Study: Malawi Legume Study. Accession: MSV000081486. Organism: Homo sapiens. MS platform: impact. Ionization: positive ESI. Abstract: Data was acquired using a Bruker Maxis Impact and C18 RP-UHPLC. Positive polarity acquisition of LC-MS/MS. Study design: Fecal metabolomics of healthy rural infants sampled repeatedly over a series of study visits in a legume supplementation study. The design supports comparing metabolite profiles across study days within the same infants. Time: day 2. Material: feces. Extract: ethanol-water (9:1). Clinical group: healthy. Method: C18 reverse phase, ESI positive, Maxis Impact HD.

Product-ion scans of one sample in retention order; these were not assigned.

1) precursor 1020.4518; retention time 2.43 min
strong (>30%): 1020.451 213.121
medium (5-30%): 671.314 204.090 874.406 270.141 273.130 371.188 669.142 155.082 543.117 504.203 369.958 551.506 614.786 763.312 204.072 726.076 884.021 138.055 669.864 528.260 815.602 1015.773 408.167 475.210 485.986 911.095 126.053 616.103 883.451 973.471 1010.450 127.085 159.090 274.145

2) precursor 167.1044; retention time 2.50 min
strong (>30%): 167.105 84.959
medium (5-30%): 102.969 143.996 162.006 143.972 125.987 142.963 116.965

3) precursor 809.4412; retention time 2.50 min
strong (>30%): 809.442 367.203 215.138 199.108 383.230 181.097
medium (5-30%): 171.114 286.178 381.179 186.075 216.143 506.257 581.325 595.309 368.212 582.339 536.393 631.799 677.000 639.518 138.056 305.033 363.174 358.989 455.533 700.983 91.035 155.080 668.853 169.088 433.002 510.995 582.776 596.335 635.703 371.117

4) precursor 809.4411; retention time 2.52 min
strong (>30%): 809.438 215.138 199.105 229.118 216.144
medium (5-30%): 383.227 171.115 367.194 581.330 368.198 201.125 427.228 169.100 384.229 264.141 274.093 595.326 202.125 672.570 460.207 181.079 399.233 533.310 278.143 559.305 791.449 795.314 339.200 729.092 776.943 228.907 266.113 352.947 407.186 465.343 792.429

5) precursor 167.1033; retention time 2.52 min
strong (>30%): 84.959 162.009
medium (5-30%): 102.971 125.989 143.992 95.058 124.085 149.028 142.008

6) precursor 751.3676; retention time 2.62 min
strong (>30%): 366.142 204.088 138.054 168.066
medium (5-30%): 126.054 545.295 186.076 367.137 171.115 546.295 199.107 181.098 312.193 670.347 731.264 751.371 216.097 589.310 211.148 294.185 547.293
weak (<5%): 205.083 144.067 528.289 415.196 331.167 366.083 368.142 426.236 520.349 228.136 670.849 155.082 425.267 510.373 314.080

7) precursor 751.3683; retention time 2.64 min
strong (>30%): 366.138 138.056 168.065
medium (5-30%): 204.085 545.295 186.077 670.343 199.105 126.053 367.141 217.085 751.363 487.785 312.196 347.196 426.233 444.236 97.026 181.097 670.846 425.393 398.232 145.095 546.302 199.059 749.849 143.053 203.039 205.086 234.111 637.264 696.722 747.712 432.122 550.291 561.756

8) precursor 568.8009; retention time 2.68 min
strong (>30%): 204.087 186.075 545.303 144.067
medium (5-30%): 126.053 187.082 199.179 199.112 181.099 258.980 481.900 228.130 127.037 234.104 186.048 452.258 502.388 91.041 330.168 366.135 500.944 415.199 171.120 227.117 406.036 428.818 490.024 510.026 145.067 345.975 489.244 546.293 368.821 96.043 156.124 200.187

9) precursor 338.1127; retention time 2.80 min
strong (>30%): 338.110
medium (5-30%): 169.020 331.217 243.043 313.206 332.218 125.021 172.952 290.848 292.091 285.049 336.219 233.064 258.234 296.930 199.065 314.977 323.107 289.133 111.978 197.015 171.116 185.048 190.030 241.993 299.961 270.867 131.044

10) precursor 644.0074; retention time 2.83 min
strong (>30%): 644.008
medium (5-30%): 442.996 402.004 499.243 609.636 339.685 227.851 540.615 229.150 427.402 120.077 328.162 441.884 466.117 487.904 580.423 337.204 352.094 494.891 546.877 349.760 429.120 534.938 356.951 520.236 566.731 585.584 625.240 641.812 296.926 341.176 355.007 616.490 544.806 596.114 512.764

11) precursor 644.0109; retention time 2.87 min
strong (>30%): 644.011
medium (5-30%): 434.123 279.064 552.811 638.559 168.007 524.848 567.953 616.952 641.537 236.042 294.885 484.164 358.372 488.469 460.265 466.362 487.513 499.495 362.897 502.079 539.839 211.153 480.857 214.128 516.034 618.976 359.096 371.018 422.996 531.204 273.125 274.093 292.015 482.009 158.080

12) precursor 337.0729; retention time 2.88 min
strong (>30%): 301.135 218.950 222.967 267.134 270.879 297.848 324.142 298.942 313.196 117.997 238.001 288.973 332.218 283.021 217.047 238.884 265.015 314.974 331.215 266.125 244.065 223.985 265.069 101.070 162.052 310.940 164.064

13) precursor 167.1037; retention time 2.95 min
strong (>30%): 84.959
medium (5-30%): 125.984 143.995 162.006 102.973 125.053 124.066 137.056 120.980 165.052 129.029 145.055 85.956 144.997 86.958
weak (<5%): 82.028 133.048 147.031 140.116

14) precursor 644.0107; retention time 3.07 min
strong (>30%): 644.009
medium (5-30%): 548.930 558.048 601.852 448.009 539.122 502.938 555.067 575.525 151.985 407.045 437.108 377.430 206.034 478.357 227.950 374.996 435.182 333.125 399.091 641.501 605.769 229.147 337.958 358.088 556.777 301.056 473.138 641.338 325.841 368.975 485.018 552.905 567.229 601.891 234.958

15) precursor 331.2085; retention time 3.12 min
strong (>30%): 331.207
medium (5-30%): 149.054 284.111 329.146 329.109 289.125 110.073 257.112 158.999 303.966 261.121 311.343 95.047 203.946 176.959 305.220 302.121 207.028 282.870 225.065 232.007 148.074 86.094 252.987 143.004 255.919 294.989 304.030 187.127 111.079 140.041 174.879 226.916 241.098 301.112 308.118

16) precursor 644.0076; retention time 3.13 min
strong (>30%): 644.011
medium (5-30%): 411.476 406.038 584.406 306.053 270.945 578.576 277.131 287.033 416.652 580.601 244.130 547.981 620.951 527.024 614.502 241.898 330.131 363.159 456.903 514.399 578.455 583.439 285.164 597.467 600.336 640.987 584.078 463.134 266.246 539.622 524.564 526.915 194.923 329.184 353.944

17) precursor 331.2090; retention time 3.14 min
strong (>30%): 331.208
medium (5-30%): 329.190 212.098 258.008
weak (<5%): 307.947 255.205 87.039 308.744 111.112 149.057 255.074 308.344 86.092 275.061 183.053 319.038 311.057 107.071 196.945 197.064 235.236 284.939 294.962 163.951 255.096 297.185 138.053 300.058 327.243 290.994

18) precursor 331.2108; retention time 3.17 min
strong (>30%): 331.208
medium (5-30%): 182.943 284.898 259.077 230.938 199.089 211.007
weak (<5%): 271.087 167.149 137.116 142.997 144.998 263.064 329.195 102.969 290.897 317.023 207.017 280.863 231.052

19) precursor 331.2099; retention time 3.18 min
strong (>30%): 331.210
medium (5-30%): 254.002 329.188 95.053 255.211 149.058 319.938 150.068 176.880 84.962 237.084 84.079 257.933 269.000 301.121 232.961 109.068 127.086 274.108 329.143 255.156 280.206 302.909 304.123 240.083 255.109 313.181 324.171 257.101
weak (<5%): 321.388 210.103 310.894 182.096 211.086 261.944 267.012

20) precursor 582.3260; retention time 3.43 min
strong (>30%): 582.318
medium (5-30%): 579.858 579.819 579.320 133.085 439.015 478.566 392.905 461.360 542.803 544.900 228.104 458.271 576.988 441.980 562.842 191.043 503.204 503.993 517.045 280.873 289.987 370.058 503.699 158.962 402.952 425.040 483.986 262.948 393.076 169.068 199.020 223.096 231.095 232.133 330.405

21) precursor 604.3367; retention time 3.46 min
strong (>30%): 604.333
medium (5-30%): 602.350 166.955 316.134 549.207 374.903 593.847 252.071 319.195 519.035 210.121 355.165 501.535 573.165 254.147 601.994 274.132 335.052 582.018 139.057 282.861 348.843 386.197 506.532 221.037 328.094 392.057 590.040 404.243 515.811 356.825 476.017 538.621 248.089 349.195 351.136

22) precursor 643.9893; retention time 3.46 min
strong (>30%): 152.071 636.306 641.350 346.379 339.803 310.995 561.860 600.980 209.138 368.926 422.982 481.795 590.373 429.908 205.051 520.122 553.966 590.309 285.175 359.914 398.879 419.947 443.208 516.401 293.988 364.946 389.981 555.693 528.170 582.517 604.551 620.273 314.874 323.229 456.160 258.094

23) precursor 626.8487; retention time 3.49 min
strong (>30%): 623.034 624.036 626.850
medium (5-30%): 245.936 625.032 246.916 170.086 475.992 248.916 455.994 539.964 292.008 188.100 291.940 622.994 245.910 298.883 332.941 198.957 475.489 417.992 493.849 623.789 165.100 615.382 616.147 243.942 359.059 414.119 273.936 392.030 520.963 565.017 393.974 468.978 479.955

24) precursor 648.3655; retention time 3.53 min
strong (>30%): 648.367
medium (5-30%): 337.102 645.015 440.091 455.140 491.966 646.352 485.874 596.190 635.337 402.180 518.244 645.893 548.872 601.750 604.114 321.048 377.790 506.969 586.620 110.973 549.330 109.066 541.019 541.158 547.567 580.319 645.056 646.028 221.009 445.451 474.917 491.866 504.169 602.219 610.342

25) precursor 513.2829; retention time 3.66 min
strong (>30%): 513.289 511.277 210.117 511.616 486.059
medium (5-30%): 197.129 411.031 387.052 415.424 424.884 438.704 444.018 213.164 414.980 93.072 472.080 378.710 410.498 466.728 494.114 260.113 437.079 175.099 459.934 177.094 392.938 433.224 437.106 456.948 154.929 397.298 436.156 463.820 492.057 169.025 393.192

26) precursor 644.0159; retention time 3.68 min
strong (>30%): 644.012
medium (5-30%): 515.157 456.449 431.223 571.200 490.718 571.906 529.050 599.861 415.962 490.513 600.133 540.047 549.695 391.163 497.430 544.565 640.495 559.607 172.089 529.568 411.997 520.984 575.943 203.994 486.214 528.555 364.450 565.772 602.670 167.857 525.151 534.156 554.342 559.399 213.078

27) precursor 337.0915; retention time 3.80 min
strong (>30%): 207.012 314.011 314.899 203.954 105.033 266.160 283.989 174.996 271.146 155.039 123.070 331.212 289.998 208.873 327.050 210.904 213.054 321.116 317.007

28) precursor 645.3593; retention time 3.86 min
strong (>30%): 645.368 643.692 621.057 82.016 379.305 89.057 444.862
medium (5-30%): 175.138 206.798 516.173 188.101 170.087 467.239 482.122 638.722 227.169 83.047 254.890 436.954 600.269 300.147 380.814 478.489 592.911 149.129 235.052 547.984 561.171 157.098 224.943 522.272 548.859 594.402 597.037 221.133 281.084

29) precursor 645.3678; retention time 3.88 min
strong (>30%): 645.369 89.060 133.084 166.088 549.344 243.155 210.112 547.741 256.848 574.300 275.044 87.046 127.090 282.151 401.876
medium (5-30%): 218.101 257.000 610.425 625.825 400.106 558.804 175.097 591.322 311.198 379.321 460.869 638.504 80.053 199.124 299.911 331.022 512.136 229.025 232.130 313.798 572.241

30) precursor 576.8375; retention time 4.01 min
strong (>30%): 89.060 221.139 177.111 146.093 102.067 155.097 133.088 199.127
medium (5-30%): 188.104 124.081 166.091 320.185 144.076 190.121 565.337 327.199 132.071 304.074 325.680 206.769 265.171 302.993 411.837 429.760 558.786 193.111 189.042 378.997 207.779 433.142 140.096 243.161 453.141 498.801 175.092 219.120

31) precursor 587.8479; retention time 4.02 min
strong (>30%): 89.059 177.111 133.085 87.043 221.138 124.079 155.101 80.055 343.169
medium (5-30%): 146.093 211.128 465.218 287.175 243.152 188.097 222.139 265.161 207.114 233.790 168.107 199.125 372.160 464.128 549.191 295.066 504.385 159.109 486.259 516.276 186.113 410.176 426.881 464.033 567.818 462.965 544.782

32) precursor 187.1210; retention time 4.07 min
strong (>30%): 187.121
medium (5-30%): 181.949 86.097 97.046 165.974 175.070 113.045 165.072 171.974 143.999 98.990 158.995 159.053 162.968 151.073 123.083 163.935 173.044

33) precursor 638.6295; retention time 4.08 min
strong (>30%): 133.086 89.060 177.112 144.075
medium (5-30%): 168.099 232.140 287.166 461.333 99.035 621.000 243.144 316.695 164.111 292.842 177.153 393.971 221.134 379.235 507.018 166.090 331.202 492.128 521.569 298.162 327.946 265.143 320.180 339.168 341.267 451.427 531.675 571.053 212.130 441.726 102.070 113.059

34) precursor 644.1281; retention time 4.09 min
strong (>30%): 89.060 133.086 177.112 124.082 243.156
medium (5-30%): 168.110 221.135 102.065 265.171 146.093 155.099 137.062 87.042 188.106 293.677 131.069 212.140 285.841 349.234 330.662 161.117 151.063 177.083 465.432 397.237 569.312 313.164 512.158 528.784 583.030 117.056 412.393 641.436 168.085 215.132 239.103

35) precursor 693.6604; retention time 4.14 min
strong (>30%): 89.058 133.085 144.076 177.114 199.126
medium (5-30%): 221.140 146.093 309.195 124.082 188.100 279.821 102.066 233.792 117.092 178.116 292.856 314.858 265.157 458.060 401.489 236.124 564.429 687.140 379.059 232.139 243.142 254.136 461.267 572.919 361.958 674.026 107.069 372.838 491.765 559.289 572.664

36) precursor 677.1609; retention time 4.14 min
strong (>30%): 133.086 89.059 177.111 155.100 221.141 243.154
medium (5-30%): 102.066 87.040 199.125 80.054 166.088 239.117 287.180 175.095 88.050 312.930 548.360 225.116 280.156 327.198 542.277 584.528 477.497 221.178 335.808 305.170 664.389 146.087 186.115 217.097 260.897 299.102 485.306 504.401 505.296 411.056

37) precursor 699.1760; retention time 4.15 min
strong (>30%): 133.085 177.111 89.059 221.138
medium (5-30%): 199.126 124.081 102.067 117.088 146.096 243.148 168.111 80.056 131.068 161.118 87.043 265.164 155.099 271.172 287.176 166.087 190.119 279.842 327.200
weak (<5%): 210.118 441.267 375.172 355.264 298.202 230.147 697.324 697.392 359.227 252.151 309.181 88.035 408.246

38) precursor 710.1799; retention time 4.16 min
strong (>30%): 177.113 133.086 221.139 89.058 87.042 199.127 243.156 146.093 190.121 168.110
medium (5-30%): 102.068 265.165 124.080 212.135 708.665 232.130 80.052 131.071 166.090 635.376 188.102 118.093 117.094 276.162 708.399 95.048 309.189 397.243 124.032 318.923 699.114 306.165 419.226 113.065 164.107 452.036

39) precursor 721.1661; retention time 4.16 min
strong (>30%): 89.058 177.110 133.086 124.081 188.103 155.100
medium (5-30%): 251.081 199.126 221.141 117.091 243.153 318.200 146.093 102.068 719.652 87.046 166.090 175.097 265.164 276.154 309.167 176.096 232.127 393.203 287.171 168.108 717.893 80.053 294.850 189.048 131.060 222.137 309.192 88.045 135.088 125.087

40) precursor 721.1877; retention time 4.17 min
strong (>30%): 133.086 89.059 177.112 221.137 124.081
medium (5-30%): 199.127 146.095 155.098 131.067 80.054 102.068 87.043 168.106 254.143 243.155 279.819 144.076 222.142 117.088 190.118 287.171 188.103 309.194 265.168 232.127 219.124 212.134 335.716 159.099 214.991 523.277 380.242 490.259
weak (<5%): 415.243 599.918 655.076
